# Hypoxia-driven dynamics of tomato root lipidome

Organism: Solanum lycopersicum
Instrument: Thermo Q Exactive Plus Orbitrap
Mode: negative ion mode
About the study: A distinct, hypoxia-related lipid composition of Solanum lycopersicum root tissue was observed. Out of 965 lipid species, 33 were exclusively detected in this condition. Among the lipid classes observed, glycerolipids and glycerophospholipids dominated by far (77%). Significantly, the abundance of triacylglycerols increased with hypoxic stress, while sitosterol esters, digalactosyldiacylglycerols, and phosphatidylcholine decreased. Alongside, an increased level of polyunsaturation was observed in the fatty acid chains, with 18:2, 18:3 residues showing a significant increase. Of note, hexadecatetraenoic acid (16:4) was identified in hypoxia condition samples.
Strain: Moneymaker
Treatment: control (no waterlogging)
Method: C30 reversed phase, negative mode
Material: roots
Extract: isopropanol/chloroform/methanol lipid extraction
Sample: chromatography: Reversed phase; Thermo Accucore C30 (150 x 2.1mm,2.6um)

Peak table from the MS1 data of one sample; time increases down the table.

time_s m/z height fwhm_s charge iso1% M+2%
5 203.8438 1.4e5 8 - - -
5 188.1002 5.7e4 18 - - -
10 213.9103 1.6e5 35 - - -
11 179.8915 3.7e5 21 - - -
13 153.8676 2.1e5 17 - - -
13 247.8796 1.5e5 17 - - -
13 155.8645 1.4e5 13 - - -
13 297.7333 5.6e4 13 - - -
13 116.9322 5.6e4 9 - - -
14 319.8172 3.0e5 13 1 14 83
14 255.8222 1.7e5 13 - - -
14 257.8192 1.7e5 16 - - -
14 181.8886 1.3e5 20 - - -
14 169.8626 1.2e5 14 - - -
14 116.0340 9.5e4 22 - - -
14 234.8197 8.1e4 20 - - -
14 171.8596 7.1e4 16 - - -
14 323.8112 6.7e4 14 - - -
14 231.8845 6.6e4 18 - - -
14 165.8364 6.4e4 14 - - -
14 295.8668 5.6e4 30 - - -
14 259.8161 5.3e4 12 - - -
14 163.8393 5.1e4 18 - - -
17 200.8582 3.5e5 43 - - -
18 293.8699 1.5e5 32 - - -
18 259.9007 1.3e5 41 - - -
20 117.9178 3.8e5 5 - - -
21 258.9009 5.2e5 43 - - -
21 199.8504 4.4e5 44 1 24 -
21 115.9153 8.9e4 17 - - -
21 417.8761 6.7e4 24 - - -
21 115.8784 7.6e4 7 - - -
21 289.8467 5.8e4 33 - - -
22 303.8986 3.5e5 44 - - -
22 244.8486 9.5e4 36 - - -
23 201.8585 8.6e4 43 - - -
24 144.9786 5.8e4 25 - - -
25 144.9284 7.0e4 15 - - -
27 160.9345 1.2e5 41 - - -
28 115.9158 7.7e4 5 - - -
29 115.9150 7.9e4 12 - - -
29 225.8970 2.7e5 5 - - -
29 101.9400 2.0e5 28 - - -
29 132.8667 1.2e5 5 - - -
29 227.8941 9.7e4 5 - - -
29 163.9209 6.1e4 47 - - -
31 217.8652 1.4e5 14 - - -
32 207.8362 5.1e5 10 - - -
32 205.8392 4.9e5 11 - - -
32 199.8044 4.1e5 10 - - -
32 168.8353 1.6e5 11 - - -
32 209.8333 1.3e5 11 - - -
32 319.8172 1.2e5 10 1 16 96
32 255.8222 1.1e5 10 - - -
32 257.8192 1.0e5 10 - - -
32 155.8646 9.8e4 10 - - -
32 132.8990 8.9e4 13 - - -
32 163.8393 7.3e4 11 - - -
32 201.8015 7.3e4 11 - - -
32 165.8364 6.6e4 10 - - -
32 169.8626 6.5e4 11 - - -
32 273.8274 6.0e4 12 - - -
32 196.8539 5.8e4 36 - - -
32 157.8619 5.6e4 13 - - -
32 275.8242 5.6e4 9 - - -
32 312.7691 5.5e4 14 - - -
32 160.8410 5.3e4 12 - - -
32 314.7662 5.2e4 12 - - -
32 116.9237 5.1e4 6 - - -
34 172.8293 1.1e5 13 - - -
34 248.9605 6.2e4 5 - - -
35 170.8324 2.3e5 12 - - -
35 153.8675 1.4e5 12 - - -
35 112.9977 7.3e4 7 - - -
35 174.8283 5.0e4 11 - - -
38 322.7977 5.7e4 17 - - -
38 230.9557 5.1e4 36 - - -
40 115.9152 8.6e4 17 - - -
40 144.9165 6.4e4 32 - - -
41 117.9178 3.5e5 8 - - -
42 174.9255 1.2e5 49 - - -
43 332.8267 8.2e4 19 - - -
43 115.8785 7.9e4 14 - - -
43 216.8792 5.0e4 30 - - -
47 147.9201 2.4e5 14 - - -
47 151.9878 9.2e4 14 - - -
47 342.8551 2.7e5 13 - - -
47 341.8574 1.9e5 16 - - -
47 343.8524 7.7e4 16 - - -
47 115.9607 7.2e4 5 - - -
48 146.9221 3.9e5 13 - - -
48 148.9177 1.8e5 17 - - -
48 196.9212 1.2e5 15 - - -
48 340.8597 1.1e5 10 - - -
48 148.9379 9.9e4 14 - - -
48 203.8831 5.7e4 13 - - -
48 101.9227 1.2e5 24 - - -
49 137.8907 4.0e5 4 - - -
51 165.8364 4.7e5 11 - - -
51 173.8683 1.8e5 12 - - -
51 182.8992 1.4e5 11 - - -
52 222.8678 5.1e5 6 - - -
52 296.8010 5.1e5 8 - - -
52 364.0961 4.6e5 8 1 21 -
52 320.8067 4.5e5 8 - - -
52 354.8495 4.4e5 6 - - -
52 290.8559 4.3e5 6 - - -
52 310.7780 4.1e5 8 - - -
52 306.8299 4.1e5 6 - - -
52 145.0131 3.8e5 14 - - -
52 176.8885 3.7e5 10 - - -
52 298.7519 3.7e5 8 - - -
52 430.7788 3.6e5 6 - - -
52 366.8751 3.5e5 6 - - -
52 348.1012 3.4e5 9 - - -
52 318.8095 3.4e5 8 - - -
52 232.8968 3.1e5 6 - - -
52 129.9617 2.9e5 13 - - -
52 448.8393 2.9e5 8 - - -
52 127.0364 2.8e5 13 - - -
52 378.7654 2.7e5 6 - - -
52 338.7857 2.7e5 6 - - -
52 400.9095 2.7e5 8 - - -
52 262.8481 2.5e5 8 - - -
52 364.7883 2.3e5 6 - - -
52 464.8132 2.2e5 6 - - -
52 361.0699 2.2e5 6 - - -
52 458.8680 2.2e5 8 - - -
52 368.7364 2.1e5 6 - - -
52 374.1248 2.1e5 11 - - -
52 136.8619 2.0e5 8 - - -
52 164.8387 1.9e5 8 - - -
52 446.7528 1.9e5 6 - - -
52 417.0621 1.9e5 8 - - -
52 454.7846 1.9e5 6 - - -
52 374.8172 1.8e5 6 - - -
52 659.2175 1.7e5 6 - - -
52 167.8334 1.7e5 9 - - -
52 298.7981 1.6e5 6 - - -
52 121.9427 1.5e5 6 - - -
52 175.8653 1.4e5 9 - - -
52 124.8933 1.3e5 13 - - -
52 514.7403 1.3e5 6 - - -
52 158.9677 8.2e4 9 - - -
54 370.8231 5.1e5 6 - - -
54 112.9457 5.0e5 8 - - -
54 119.9457 4.7e5 8 - - -
54 272.7953 4.7e5 6 - - -
54 356.8465 4.7e5 6 - - -
54 352.7626 4.6e5 6 - - -
54 346.8176 4.5e5 6 - - -
54 355.1027 4.4e5 9 - - -
54 134.8638 4.4e5 9 - - -
54 328.7571 4.4e5 6 - - -
54 382.8490 4.4e5 8 - - -
54 328.8384 4.3e5 8 - - -
54 111.0074 4.2e5 13 - - -
54 344.8207 4.1e5 6 - - -
54 312.1244 4.1e5 13 - - -
54 112.8945 4.1e5 8 - - -
54 338.8670 4.0e5 9 - - -
54 288.7694 4.0e5 6 - - -
54 215.0324 3.9e5 8 - - -
54 172.0243 3.7e5 11 - - -
54 336.7890 3.6e5 6 - - -
54 242.7903 3.5e5 8 - - -
54 358.7078 3.5e5 6 - - -
54 238.8422 3.4e5 6 - - -
54 360.7050 3.3e5 6 - - -
54 350.7656 3.3e5 6 - - -
54 400.6924 3.3e5 6 - - -
54 420.7501 3.2e5 6 - - -
54 385.1144 3.2e5 13 - - -
54 312.0953 3.1e5 9 - - -
54 330.8356 3.1e5 8 - - -
54 384.9357 3.1e5 8 - - -
54 440.8076 2.9e5 6 - - -
54 428.7817 2.9e5 6 - - -
54 358.0828 2.8e5 8 - - -
54 459.1644 2.8e5 8 - - -
54 422.8377 2.8e5 6 - - -
54 421.0911 2.7e5 8 - - -
54 438.8106 2.7e5 6 - - -
54 308.7809 2.7e5 8 - - -
54 252.8192 2.7e5 8 - - -
54 178.8856 2.6e5 9 - - -
54 418.6635 2.6e5 6 - - -
54 396.8256 2.5e5 6 - - -
54 358.1299 2.5e5 13 - - -
54 302.0665 2.5e5 8 - - -
54 272.8773 2.5e5 9 - - -
54 386.7973 2.4e5 6 - - -
54 406.8545 2.4e5 8 - - -
54 213.9634 2.4e5 8 - - -
54 248.8712 2.4e5 8 - - -
54 469.1936 2.3e5 13 - - -
54 250.0569 2.3e5 11 - - -
54 250.8220 2.3e5 8 - - -
54 103.9588 2.3e5 6 - - -
54 391.0804 2.2e5 6 - - -
54 456.7819 2.2e5 6 - - -
54 244.7873 2.1e5 6 - - -
54 214.8360 2.1e5 6 - - -
54 234.0699 2.1e5 11 - - -
54 376.7683 2.1e5 6 - - -
54 340.8644 2.1e5 8 - - -
54 162.8415 2.1e5 8 - - -
54 348.0540 2.1e5 8 - - -
54 182.8338 2.1e5 6 - - -
54 129.9745 1.9e5 6 - - -
54 112.9895 1.9e5 18 - - -
54 316.8588 1.8e5 9 - - -
54 376.9037 1.7e5 6 - - -
54 312.7753 1.7e5 6 - - -
54 225.0613 1.6e5 16 - - -
54 431.1924 1.6e5 11 - - -
54 164.9086 1.6e5 8 - - -
54 436.7242 1.6e5 6 - - -
54 322.8042 1.5e5 6 - - -
54 179.0553 1.5e5 11 - - -
54 555.1642 1.4e5 6 - - -
54 444.7557 1.3e5 6 - - -
54 237.0251 1.3e5 8 - - -
54 371.1370 1.2e5 13 - - -
54 112.0027 1.1e5 14 - - -
54 265.0567 1.1e5 8 - - -
54 468.8972 1.0e5 8 - - -
56 112.9885 4.8e5 14 - - -
56 228.9933 3.3e5 11 - - -
56 240.7930 2.5e5 6 - - -
56 398.8228 2.3e5 8 - - -
56 184.8309 1.8e5 6 - - -
56 130.9626 1.2e5 11 - - -
57 280.9086 4.8e5 9 - - -
57 242.0248 3.0e5 11 - - -
57 137.0344 2.7e5 13 - - -
57 212.9205 2.2e5 11 - - -
57 251.8853 1.6e5 11 - - -
57 447.1877 1.5e5 9 - - -
57 195.0770 1.2e5 8 - - -
59 113.0236 5.1e5 13 - - -
59 327.1220 4.2e5 9 - - -
59 130.9430 4.1e5 8 - - -
59 186.1128 3.9e5 14 - - -
59 301.0719 3.7e5 11 - - -
59 278.0884 3.6e5 10 - - -
59 337.1509 3.5e5 11 - - -
59 407.1566 3.0e5 11 - - -
59 167.0341 3.0e5 10 - - -
59 270.0566 3.0e5 6 - - -
59 214.1445 2.9e5 11 - - -
59 203.0920 2.8e5 11 - - -
59 379.1253 2.6e5 9 - - -
59 239.1054 2.6e5 8 - - -
59 231.0873 2.6e5 11 - - -
59 196.0245 2.5e5 11 - - -
59 193.0500 2.1e5 10 - - -
59 297.1112 2.1e5 11 - - -
59 152.9950 2.0e5 11 - - -
59 223.0739 1.9e5 8 - - -
59 304.0648 1.8e5 13 - - -
59 143.0338 1.7e5 14 - - -
59 257.0815 1.7e5 10 - - -
59 332.9923 1.6e5 13 - - -
59 273.1347 1.6e5 13 - - -
59 213.0765 1.5e5 11 - - -
59 245.1030 1.4e5 8 - - -
59 187.0605 1.3e5 17 - - -
59 313.1286 1.3e5 13 - - -
59 240.1008 1.2e5 8 - - -
59 255.0278 1.2e5 9 - - -
59 303.0537 1.2e5 6 - - -
59 164.0344 1.1e5 15 - - -
59 305.0130 1.1e5 8 - - -
59 169.0498 1.1e5 16 - - -
59 101.0230 9.6e4 22 - - -
60 243.1238 4.8e5 10 - - -
60 227.0712 4.8e5 6 - - -
60 227.0922 4.7e5 10 - - -
60 197.0813 4.4e5 8 - - -
60 365.2099 4.0e5 5 - - -
60 287.0023 4.0e5 14 - - -
60 215.0921 3.9e5 8 - - -
60 143.0703 3.9e5 11 - - -
60 431.2290 3.9e5 10 - - -
60 149.0234 3.6e5 8 - - -
60 181.0498 3.4e5 13 - - -
60 341.1972 3.3e5 10 - - -
60 189.0762 3.2e5 11 - - -
60 229.1080 3.2e5 8 - - -
60 257.1033 3.1e5 10 - - -
60 165.0548 3.0e5 8 - - -
60 157.0107 3.0e5 8 - - -
60 161.0810 2.9e5 10 - - -
60 122.0235 2.8e5 8 - - -
60 285.1346 2.8e5 16 - - -
60 112.9462 2.7e5 6 - - -
60 201.0763 2.7e5 13 - - -
60 317.1609 2.7e5 11 - - -
60 249.0616 2.6e5 11 - - -
60 103.0387 2.6e5 16 - - -
60 261.9142 2.6e5 10 - - -
60 179.0342 2.5e5 10 - - -
60 195.0657 2.4e5 8 - - -
60 163.0392 2.3e5 13 - - -
60 231.1237 2.3e5 8 - - -
60 154.0136 2.2e5 13 - - -
60 183.8971 2.2e5 15 - - -
60 259.1188 2.1e5 6 - - -
60 301.1296 2.1e5 6 - - -
60 260.9164 2.0e5 17 - - -
60 207.0658 2.0e5 13 - - -
60 341.1610 2.0e5 10 - - -
60 417.2135 2.0e5 13 - - -
60 241.1083 1.9e5 6 - - -
60 247.1188 1.7e5 8 - - -
60 183.0656 1.6e5 13 - - -
60 115.0387 1.6e5 22 - - -
60 289.1450 1.5e5 6 - - -
60 218.0303 1.5e5 9 - - -
60 337.1295 1.5e5 10 - - -
60 233.1029 1.4e5 10 - - -
60 365.0185 1.4e5 11 - - -
60 162.0188 1.4e5 8 - - -
60 289.1295 1.4e5 8 - - -
60 203.0557 1.3e5 6 - - -
60 127.0388 1.3e5 40 - - -
60 251.1290 1.3e5 8 - - -
60 236.0927 1.1e5 10 - - -
60 214.1082 1.1e5 6 - - -
60 223.0973 1.1e5 6 - - -
60 161.0446 1.1e5 19 - - -
60 333.1930 1.0e5 19 - - -
60 127.0752 1.0e5 6 - - -
60 243.0873 1.0e5 6 - - -
60 467.2135 9.8e4 6 - - -
60 182.0451 8.2e4 6 - - -
62 228.1603 4.5e5 11 - - -
62 157.0861 4.2e5 10 - - -
62 238.0720 4.0e5 10 - - -
62 177.0549 3.9e5 8 - - -
62 283.1554 3.5e5 14 - - -
62 257.1396 3.5e5 11 - - -
62 297.1710 3.3e5 11 - - -
62 273.1711 2.9e5 8 - - -
62 313.1659 2.8e5 18 - - -
62 219.1236 2.7e5 8 - - -
62 155.0704 2.7e5 10 - - -
62 168.0294 2.7e5 8 - - -
62 493.2297 2.6e5 6 - - -
62 271.1554 2.5e5 8 - - -
62 181.0863 2.4e5 8 - - -
62 301.2024 2.4e5 8 - - -
62 497.2240 2.4e5 6 - - -
62 343.2129 2.3e5 16 - - -
62 479.2140 2.3e5 6 - - -
62 345.2286 2.2e5 10 - - -
62 285.1710 2.2e5 13 - - -
62 323.1866 2.1e5 19 - - -
62 167.1069 2.0e5 8 - - -
62 299.1866 1.9e5 16 - - -
62 569.2453 1.7e5 11 - - -
62 357.1923 1.7e5 10 - - -
62 331.1224 1.7e5 10 - - -
62 583.2609 1.6e5 6 - - -
62 171.9463 1.6e5 19 - - -
62 198.0403 1.5e5 10 - - -
62 281.1396 1.5e5 8 - - -
62 125.0959 1.5e5 10 - - -
62 275.1504 1.4e5 14 - - -
62 179.0706 1.3e5 8 - - -
62 346.0759 1.2e5 6 - - -
62 353.1611 1.2e5 10 - - -
62 105.0179 1.2e5 11 - - -
62 359.2081 1.1e5 10 - - -
62 337.1662 1.0e5 10 - - -
62 347.1716 1.0e5 10 - - -
62 321.1711 9.9e4 10 - - -
62 403.2340 9.7e4 6 - - -
64 483.2454 4.4e5 8 - - -
64 305.1182 2.7e5 10 - - -
64 135.0440 2.4e5 8 - - -
64 251.0176 2.4e5 8 - - -
64 245.1394 2.3e5 13 - - -
64 135.0287 2.3e5 14 - - -
64 273.0441 2.0e5 8 - - -
64 311.1504 1.7e5 10 - - -
64 318.0419 1.4e5 6 - - -
64 297.1821 1.4e5 6 - - -
64 385.1542 1.4e5 11 - - -
64 197.1177 1.1e5 11 - - -
64 287.1866 1.1e5 14 - - -
64 197.1541 8.1e4 6 - - -
64 369.1928 7.0e4 8 - - -
64 128.0341 6.7e4 6 - - -
65 229.1443 5.1e5 13 1 12 -
65 185.1176 4.0e5 10 - - -
65 271.0285 3.3e5 8 - - -
65 115.0751 3.2e5 14 - - -
65 316.0259 3.0e5 6 - - -
